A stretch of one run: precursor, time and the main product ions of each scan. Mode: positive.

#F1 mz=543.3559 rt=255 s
Major, >20% | 177.1141; 101.0625; 133.0860; 111.0805; 541.2346; 219.1233; 102.0649; 236.1579; 541.2842; 187.1108; 242.1568; 205.0851; 125.0972; 213.1427; 276.1718; 372.2187; 124.0735; 205.1543; 225.1467; 279.1627; 469.3071; 540.3079

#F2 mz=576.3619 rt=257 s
Major, >20% | 573.3522; 573.2976; 89.0593; 102.0697; 217.1189; 377.1886; 574.3519; 435.2221; 542.3347; 572.8219; 247.0899; 101.0618; 460.2496; 117.0937; 363.2338; 206.1369; 173.0979; 268.1581; 500.2344; 415.2404; 538.3225; 418.2350

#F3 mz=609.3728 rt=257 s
Major, >20% | 607.3391; 607.3064; 133.0844; 89.0601; 606.3478; 606.8613; 143.1046; 101.0579; 79.0532; 155.0995; 450.2561; 606.2827; 158.0902; 163.0756; 409.2186; 115.0788; 144.0755; 349.1888; 598.3664; 124.0803; 313.2011; 393.2202

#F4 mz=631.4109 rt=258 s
Major, >20% | 133.0855; 628.3675; 629.3408; 177.1137; 629.3855; 184.1170; 349.1978; 149.0926; 113.0604; 238.1464; 468.1807; 468.2361; 517.2883; 568.3555; 421.2541; 83.0864; 89.0642; 175.1311; 103.0362; 386.7023; 605.3044; 250.1754

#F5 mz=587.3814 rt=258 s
Major, >20% | 177.1152; 585.3250; 133.0850; 584.3464; 89.0574; 333.1870; 199.1249; 377.2351; 337.1727; 331.1524; 585.6745; 347.6859
Minor, <20% | 253.1187; 345.2092; 376.1815; 534.2581; 553.3412; 147.1037; 168.1065; 395.2420; 422.1556; 243.1544

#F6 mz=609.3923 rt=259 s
Major, >20% | 607.3453; 89.0581; 606.3287; 133.0846; 606.3842; 497.0942; 173.1165; 597.3702; 335.1835; 598.3744; 166.0983; 533.5443; 588.3470; 363.1620; 368.7541; 152.0996; 257.1653; 261.1195; 333.1645; 557.3542; 297.2024; 249.1707

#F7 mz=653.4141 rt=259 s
Major, >20% | 651.3743; 133.0848; 177.1067; 191.1264; 89.0615; 642.8950; 597.3351; 651.2387; 365.1741; 650.3411
Minor, <20% | 210.1035; 173.0959; 178.1204; 650.3893; 99.0822; 173.1203; 282.1403; 290.0941; 357.2018; 131.0744; 349.1899; 414.1442

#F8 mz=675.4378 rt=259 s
Major, >20% | 89.0598; 673.3685; 672.3685; 215.1423; 173.1020; 333.1479; 673.3051; 249.1601; 363.2081; 250.1277; 337.1049; 573.2318; 672.8945; 669.3979; 463.3072; 363.7023; 237.1417; 411.2505; 641.3708; 201.1096; 468.9199; 570.3439

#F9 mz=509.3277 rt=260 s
Major, >20% | 509.3232; 506.3083; 133.0873; 507.2883
Minor, <20% | 171.1162; 165.0916; 506.3698; 264.1554; 127.1128; 435.2909; 83.0475; 248.1685; 506.7956; 494.2980; 435.2281; 154.1346; 274.1867; 89.0604; 161.0973; 191.1068; 127.0013; 371.2590

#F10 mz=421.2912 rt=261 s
Major, >20% | 421.2902; 419.2595
Minor, <20% | 403.2784; 419.1947; 363.2122; 263.0887; 139.0770; 418.7353; 243.1349; 361.2447; 362.2437; 168.0802; 221.1500; 227.1566; 344.1072; 103.0730; 219.1466; 258.0393; 402.2286; 366.6908; 170.0761; 355.1833

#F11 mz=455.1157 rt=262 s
Major, >20% | 285.0196; 455.1169; 282.0981; 287.0197; 156.0106; 300.1103; 453.2440; 130.0169
Minor, <20% | 326.1120; 422.2585; 284.0840; 286.0164; 453.2755; 453.2041; 167.0673; 101.0591; 113.0644; 125.0943; 107.0830; 452.2658; 301.1181; 151.1079

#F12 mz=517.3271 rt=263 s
Major, >20% | 515.2889; 514.9572; 514.6233; 460.2775; 89.0573; 99.0808; 173.1018; 449.2693; 462.3034; 210.1163; 247.1082; 357.1572; 391.2305; 175.1169; 301.6690; 195.1256; 291.0717; 138.0920; 174.1020; 213.1475; 298.1587; 293.2119

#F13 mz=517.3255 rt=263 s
Major, >20% | 133.0835; 515.3002; 251.1682; 514.6270; 514.9520; 515.2594; 115.0722; 89.0600; 123.0807; 319.1491; 103.0744; 281.1899; 483.3090; 101.0598; 225.0539; 395.2030; 514.7118; 227.1328; 124.0750; 141.0916; 221.1108; 485.2802

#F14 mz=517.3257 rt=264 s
Major, >20% | 89.0577; 133.0899; 101.0603; 514.9616; 188.1075; 515.2934; 115.0754; 459.2945; 146.0938; 481.3481; 143.1080; 515.0106; 127.0771; 99.0448; 501.3276; 335.1921; 379.1949; 515.3367; 214.1116; 363.1963; 175.1405; 261.1499

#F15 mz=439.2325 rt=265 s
Major, >20% | 439.2309; 437.2758; 437.2588; 312.1286
Minor, <20% | 285.0258; 436.2711; 436.7576; 211.0990; 280.1521; 437.2222; 177.1119; 217.1346; 379.2110; 423.2865; 377.2317; 419.3198; 190.0953; 379.6823; 286.7941; 320.1898; 127.0969; 141.0968

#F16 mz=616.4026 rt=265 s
Major, >20% | 540.0075; 245.9428; 475.9925; 331.9522; 289.9380; 247.9338; 477.9869; 393.9674; 185.9488; 309.9523; 254.9245; 204.9684; 89.0586; 244.9209; 248.9173; 241.9445; 351.9660; 373.9543; 558.0056; 561.3481; 267.9402; 133.0849

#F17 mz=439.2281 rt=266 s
Major, >20% | 439.2309
Minor, <20% | 437.2816; 436.2806; 423.1266; 437.1892; 217.1463; 312.1277; 227.1373; 147.1071; 191.1403; 285.0192; 294.1183; 332.1081; 373.9616; 117.0466; 419.2597; 89.0623; 229.1408; 437.3423; 115.0698; 167.1450; 279.1251

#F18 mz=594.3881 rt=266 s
Major, >20% | 591.3188; 591.3745; 115.0759; 133.0836; 379.2070; 89.0576; 592.3382; 101.0597; 191.1261; 168.1068; 283.1789; 293.1682; 335.1910; 477.2496; 253.1505; 173.1181; 347.1997; 415.2376; 171.1008; 387.7066; 421.2309; 117.0894

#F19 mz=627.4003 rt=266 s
Major, >20% | 624.0262; 625.3406
Minor, <20% | 624.3649; 177.1120; 349.2010; 173.1182; 89.0608; 382.7124; 179.0446; 625.0409; 351.1873; 279.1417; 623.8276; 603.0128; 271.0871; 594.3809; 191.1272; 227.1351; 237.7989; 245.1396; 318.1002; 321.1858

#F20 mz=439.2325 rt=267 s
Major, >20% | 439.2319
Minor, <20% | 436.2720; 437.2450; 423.1228; 141.0919; 437.1508; 249.1453; 235.1631; 312.1131; 202.1048; 89.0620; 161.1136; 285.0116; 264.1615; 294.1067; 354.1662; 125.0985; 251.1267; 289.2060; 126.0409; 216.0961; 233.1471

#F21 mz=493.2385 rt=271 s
Major, >20% | 493.2417; 491.2906; 491.2591; 490.2817
Minor, <20% | 249.1105; 163.1578; 177.1108; 233.1433; 398.2108; 477.2745; 145.1134; 86.1018; 133.0807; 249.1748; 394.7167; 475.3075; 107.0820; 131.0878; 101.0592; 123.0411; 147.0798; 358.2318

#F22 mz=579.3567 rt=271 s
Major, >20% | 577.3347; 89.0610
Minor, <20% | 115.0716; 153.0983; 363.2173; 502.2854; 576.8582; 231.0591; 177.1175; 462.2555; 277.1654; 519.2947; 478.2747; 419.2359; 464.2790; 117.0745; 133.0860; 269.8207; 351.1945; 426.2315; 317.2136; 389.7530

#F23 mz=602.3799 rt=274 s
Major, >20% | 600.3434; 177.1123; 133.0867; 599.3545; 173.1168; 175.0995; 600.3051; 602.3711; 415.2161; 600.7141; 335.2201; 89.0603; 249.1569; 245.0738; 144.0742; 545.3361; 583.3499; 183.0821; 147.1008; 291.1946; 600.6675; 593.5225

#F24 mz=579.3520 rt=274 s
Major, >20% | 579.3491; 577.3306; 89.0580
Minor, <20% | 177.1059; 163.0754; 305.1773; 423.2358; 133.0858; 463.2698; 115.0744; 124.0807; 576.3384; 577.2715; 462.2509; 239.1519; 525.2911; 461.2535; 379.2053; 195.1076; 143.1040; 386.2186; 98.9948

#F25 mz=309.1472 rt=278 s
Major, >20% | 309.1513
Minor, <20% | 147.0405; 235.0752; 133.0645; 291.2055; 307.1882; 249.1280; 293.2061; 95.0504; 137.0590; 209.1160; 163.0717; 179.0871; 234.1536; 99.0469; 192.1195; 208.2325; 174.0676; 252.0713; 115.0486; 161.0182; 237.1055

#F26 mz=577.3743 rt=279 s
Major, >20% | 575.3265; 463.2663; 99.0808; 133.0846; 89.0578; 561.3447; 439.2725; 438.2586; 277.1786; 437.2480; 239.0919; 505.2880; 173.1134; 257.1476; 461.2732; 184.1177; 575.2556
Minor, <20% | 321.1951; 391.2236; 174.1174; 226.1233; 245.1366

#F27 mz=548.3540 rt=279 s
Major, >20% | 548.3546; 545.3433; 546.3421; 95.0855; 89.0580; 124.0788; 245.1422; 115.0812; 133.0862; 227.1284; 348.1587; 462.2426; 387.2329; 133.0590; 171.1019; 317.2184; 312.8639; 335.1767; 284.0945; 249.1510; 265.1590; 419.2700

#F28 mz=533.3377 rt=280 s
Major, >20% | 531.3096; 184.0723; 89.0600; 518.3189; 531.3655; 515.2933; 373.2320; 217.1409; 117.0919; 349.1932; 239.0862; 299.6795; 530.0522; 102.0927; 279.1129; 305.1779; 479.2555; 101.0587; 307.1527; 355.2050; 75.0360; 238.0311

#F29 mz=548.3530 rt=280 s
Major, >20% | 545.2958; 545.3500; 165.0908; 133.0845; 279.1775; 193.1279; 199.1259; 546.3383; 168.0691; 435.2469; 249.1422; 179.1033; 363.1957; 545.3909; 546.2794; 124.0773; 206.1044; 353.1391; 387.2407; 421.2355; 335.1696; 335.1935

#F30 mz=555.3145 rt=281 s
Major, >20% | 555.3179
Minor, <20% | 553.3240; 213.1435; 552.3283; 535.3193; 227.1659; 539.3639; 553.6554; 117.0927; 97.0663; 395.2059; 479.2636; 115.0732; 359.2495; 255.1280; 143.1058; 133.0866; 190.1199; 399.2060; 393.7541; 141.0902; 151.0857

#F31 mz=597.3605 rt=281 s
Major, >20% | 597.3578; 595.3425; 594.3128; 221.1349; 188.1029; 127.0739; 594.3444
Minor, <20% | 409.2522; 89.0607; 225.1056; 437.2408; 595.2997; 175.1160; 103.0755; 210.1120; 175.0912; 193.1218; 379.2104; 412.2461; 158.0927; 353.2297; 447.2384

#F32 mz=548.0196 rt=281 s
Major, >20% | 545.3438; 89.0583; 133.0854; 546.3473; 177.1105; 153.1031; 109.0614; 265.1646; 479.2737; 545.2706; 144.0760; 131.0662; 168.1155; 391.2157; 429.2025; 530.8317; 178.1124; 290.1646; 87.0462; 351.2390; 103.0377
Minor, <20% | 483.3162

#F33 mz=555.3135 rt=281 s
Major, >20% | 555.3173; 89.0595; 133.0845; 553.3470; 143.1096; 227.1291
Minor, <20% | 552.3234; 553.2975; 177.1128; 367.2236; 257.1849; 123.0753; 326.9359; 421.2399; 344.2365; 250.1479; 535.3179; 395.2545; 173.1042; 351.2202; 465.2815; 481.2516

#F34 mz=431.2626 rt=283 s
Major, >20% | 431.2603
Minor, <20% | 133.0670; 429.2832; 89.0594; 429.2223; 304.1492; 255.0586; 310.1589; 228.1531; 321.1529; 328.6910; 151.0240; 269.1281; 291.1562; 320.9779; 122.1043; 141.0276; 175.1409; 228.0814; 313.2027; 387.2676; 167.9327

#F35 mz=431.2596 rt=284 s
Major, >20% | 431.2633; 429.2681; 133.0647
Minor, <20% | 429.2104; 429.3199; 223.0580; 301.2427; 417.8912; 238.1140; 314.1982; 247.1719; 247.1139; 355.1829; 261.1248; 307.0158; 322.1619; 178.1233; 347.1529; 395.2647; 136.1167; 245.1422; 428.3747

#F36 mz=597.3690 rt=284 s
Major, >20% | 597.3643; 89.0599; 595.3416
Minor, <20% | 133.0890; 115.0723; 379.2071; 125.0919; 594.3628; 409.1778; 171.1028; 211.1499; 221.1403; 197.1299; 177.1107; 173.1161; 191.1330; 207.1409; 594.2627; 124.0817; 239.1351; 375.2776; 211.0927

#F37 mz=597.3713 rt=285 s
Major, >20% | 595.3362; 89.0599; 595.3130; 133.0854; 594.3311; 115.0764; 155.0986; 143.1076; 151.1096; 193.1569; 80.0537; 95.0479; 409.2237; 275.1408; 175.1478; 490.7950; 101.0606; 227.0930; 578.8148; 113.0579; 409.1812; 465.2663

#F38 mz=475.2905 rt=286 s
Major, >20% | 475.2856; 473.2896
Minor, <20% | 133.0896; 213.1228; 455.2651; 472.2800; 473.2279; 451.9482; 399.2260; 183.1000; 151.1089; 317.1631; 436.3102; 155.1058; 247.1153; 347.1966; 380.2101; 252.1734; 375.1817; 97.0204; 161.1213; 193.7764

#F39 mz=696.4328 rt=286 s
Major, >20% | 133.0841; 694.4365; 694.3867; 693.3767; 89.0572; 261.1693; 644.9186; 693.4356; 487.2843; 158.1020; 464.2484; 143.0739; 250.1604; 351.2585; 230.1937; 517.3058; 177.1164; 377.1977; 87.0426; 103.0756; 155.1010; 173.1156

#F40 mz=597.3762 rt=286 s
Major, >20% | 595.3414; 89.0592; 133.0853; 115.0711; 146.0949; 177.1126; 594.3365; 99.0799; 166.0898; 414.3159
Minor, <20% | 173.1165; 351.2147; 415.2538; 379.2008; 81.0711; 147.1050; 113.0610; 255.1411; 151.0812; 239.1354; 283.1544; 450.7072

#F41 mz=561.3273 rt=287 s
Major, >20% | 543.3218; 559.3237; 525.3034; 373.2205; 387.2415; 544.3195; 133.0848; 245.1387; 177.1101; 227.1276; 355.2124; 415.2265; 213.1097; 401.2190; 369.2265; 115.0750; 111.0788
Minor, <20% | 526.3006; 171.1009; 383.2082; 216.1328; 143.1088

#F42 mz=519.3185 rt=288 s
Major, >20% | 519.3203; 517.3176
Minor, <20% | 133.0828; 89.0590; 359.2397; 251.0815; 461.2996; 203.0589; 516.2832; 185.0842; 361.2022; 249.1618; 503.3267; 247.0711; 307.2105; 377.2411; 217.1228; 517.1780; 144.0878; 379.1854; 101.0625; 147.0993

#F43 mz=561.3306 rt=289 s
Major, >20% | 559.3267; 373.2207; 543.3212; 525.3060; 401.2169; 171.1369; 355.2165; 227.1301; 558.3233; 133.0871; 89.0579; 125.0974; 213.1170; 157.0873; 387.2361; 177.1122; 415.2339; 143.1059; 558.3790; 369.2333; 544.3204; 526.3062

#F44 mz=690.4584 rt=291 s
Major, >20% | 171.1354; 690.4678; 177.1126; 133.0868; 89.0597; 687.4302; 688.3889; 283.1744; 328.2446; 115.0775; 217.1283; 688.6423; 323.1819
Minor, <20% | 335.2112; 359.2215; 135.0421; 431.2283; 441.7087; 117.0919; 175.1160; 235.1530; 165.0990

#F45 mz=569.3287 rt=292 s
Major, >20% | 569.3259; 409.2210; 567.3374
Minor, <20% | 89.0597; 133.0806; 177.1130; 566.3742; 191.1269; 567.2711; 173.0982; 265.1746; 566.3102; 124.0801; 381.2281; 459.7569; 159.1035; 211.0965; 347.2195; 495.3120; 521.9431; 134.0913; 80.0540

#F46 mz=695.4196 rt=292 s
Major, >20% | 695.4224; 133.0881
Minor, <20% | 693.4655; 693.3811; 177.1118; 692.7515; 693.4256; 89.0608; 692.0779; 692.4987; 186.1373; 335.1628; 311.1512; 605.3774; 681.4042; 315.0690; 421.2075; 173.1077; 524.3194; 692.3751; 175.0923; 603.8428

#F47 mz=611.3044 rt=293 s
Major, >20% | 611.3071; 133.0850
Minor, <20% | 609.3519; 177.1114; 89.0595; 608.3719; 608.6852; 609.2822; 609.0204; 206.1247; 423.2051; 147.0696; 573.3430; 350.1940; 421.7760; 403.2265; 221.1343; 395.2754; 99.0785; 473.2571; 285.0228; 309.1874

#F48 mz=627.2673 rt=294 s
Major, >20% | 624.0339; 133.0858; 627.2645; 89.0586; 625.3339; 623.0304; 625.0500
Minor, <20% | 263.0766; 439.1590; 624.4471; 177.1137; 117.0897; 212.2357; 624.3995; 625.2904; 103.0768; 227.0553; 87.0411; 377.2133; 221.1358; 259.1682; 540.0142

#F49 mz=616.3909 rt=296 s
Major, >20% | 540.0112; 133.0869; 245.9375; 393.9710; 351.9559; 558.0212; 476.0001; 413.9810; 243.9399; 246.9203; 124.0802; 413.2107; 289.9381; 171.1019; 232.9195; 290.9253; 87.0458; 89.0610; 267.9419; 274.9337; 287.9458; 613.3223

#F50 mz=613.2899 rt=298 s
Major, >20% | 613.2961; 133.0860; 124.0843; 89.0586; 177.1084; 611.3083; 115.0747; 611.3417; 611.3766; 245.0693; 166.0886; 97.0638; 425.1866; 553.3195; 524.3167
Minor, <20% | 87.0448; 175.1090; 127.1156; 315.1602; 212.1435; 227.1264; 301.1303

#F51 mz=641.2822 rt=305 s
Major, >20% | 641.2853; 133.0841; 227.1255; 453.1762; 89.0592; 639.3613; 115.0742
Minor, <20% | 637.3911; 639.4189; 97.0642; 471.1919; 147.0926; 638.3662; 638.4210; 515.2927; 227.0606; 129.0931; 173.1144; 454.1775; 605.2943; 638.0407; 263.0848

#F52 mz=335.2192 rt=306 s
Major, >20% | 335.2159
Minor, <20% | 197.0497; 299.1927; 99.0800; 314.1308; 151.0807; 202.1065; 233.1507; 259.0692; 142.0967; 179.0024; 242.1147; 199.1174; 210.0896; 217.0720; 146.9965; 161.0947; 155.1064; 271.1998; 289.0207; 168.0955; 203.1390

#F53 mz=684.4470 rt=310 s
Major, >20% | 133.0845; 173.1164; 89.0594; 681.3463; 87.0417; 177.1120; 681.3923; 117.0922; 681.4307; 682.3536; 221.1429; 309.1909; 235.1515
Minor, <20% | 87.0633; 189.1249; 343.2122; 465.2643; 320.1693; 477.2759; 681.1372; 175.1103; 239.1380

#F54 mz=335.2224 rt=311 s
Major, >20% | 335.2185
Minor, <20% | 333.2007; 333.2397; 318.2095; 261.1418; 268.0898; 297.1498; 235.0858; 280.1802; 317.2190; 332.1865; 324.1665; 185.1203; 270.2013; 325.2166; 89.0651; 325.1505; 81.0665; 142.0450; 151.0945; 295.2246; 312.1587

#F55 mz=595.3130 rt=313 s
Major, >20% | 595.3080; 593.3373; 89.0611; 173.1181
Minor, <20% | 133.0865; 592.3589; 191.1304; 80.0535; 99.0786; 407.1958; 189.0427; 125.0955; 177.1119; 279.1896; 211.0928; 146.0895; 115.0736; 228.1404; 283.1413; 196.1315; 509.2845; 423.1978

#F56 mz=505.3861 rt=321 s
Major, >20% | 505.3836; 350.3181; 503.3392
Minor, <20% | 225.0985; 351.3234; 503.2795; 502.3232; 89.0580; 487.3497; 453.3458; 435.3255; 503.2108; 375.2220; 91.0545; 485.2913; 155.1042; 502.9007; 223.1359; 454.3370; 123.1126; 342.2643; 472.3623

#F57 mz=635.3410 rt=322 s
Major, >20% | 635.3445; 89.0600; 633.3576; 133.0843; 633.4124; 177.1107
Minor, <20% | 319.2273; 131.0871; 632.4208; 405.7408; 173.1010; 449.0366; 275.1367; 389.2113; 144.0790; 173.1234; 383.2114; 518.2750; 189.0450; 212.1430; 307.1571; 338.1936

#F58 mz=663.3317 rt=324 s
Major, >20% | 663.3368
Minor, <20% | 89.0590; 125.0954; 177.1094; 133.0845; 661.4169; 475.2427; 102.0673; 147.1025; 189.1115; 173.1197; 660.3746; 184.0725; 191.1283; 661.3272; 197.1361; 103.0744; 153.1009; 625.4088; 103.0389; 163.1125; 131.0811

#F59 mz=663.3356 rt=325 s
Major, >20% | 663.3298; 89.0613; 661.3910; 133.0848
Minor, <20% | 227.1289; 437.2156; 184.0771; 103.0764; 195.1079; 323.1518; 485.2704; 99.0796; 421.2867; 295.2048; 475.2444; 87.0444; 125.1008; 158.1016; 525.8272; 123.0818; 232.1354; 522.6584

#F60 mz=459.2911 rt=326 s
Major, >20% | 459.2933
Minor, <20% | 457.3081; 457.3331; 289.1491; 241.1563; 299.1637; 456.8280; 158.0720; 155.1426; 422.2805; 211.0272; 357.1515; 243.0294; 124.9939; 164.9828; 217.1252; 235.1290; 166.0715; 177.0833; 235.0823; 296.1351; 416.1808
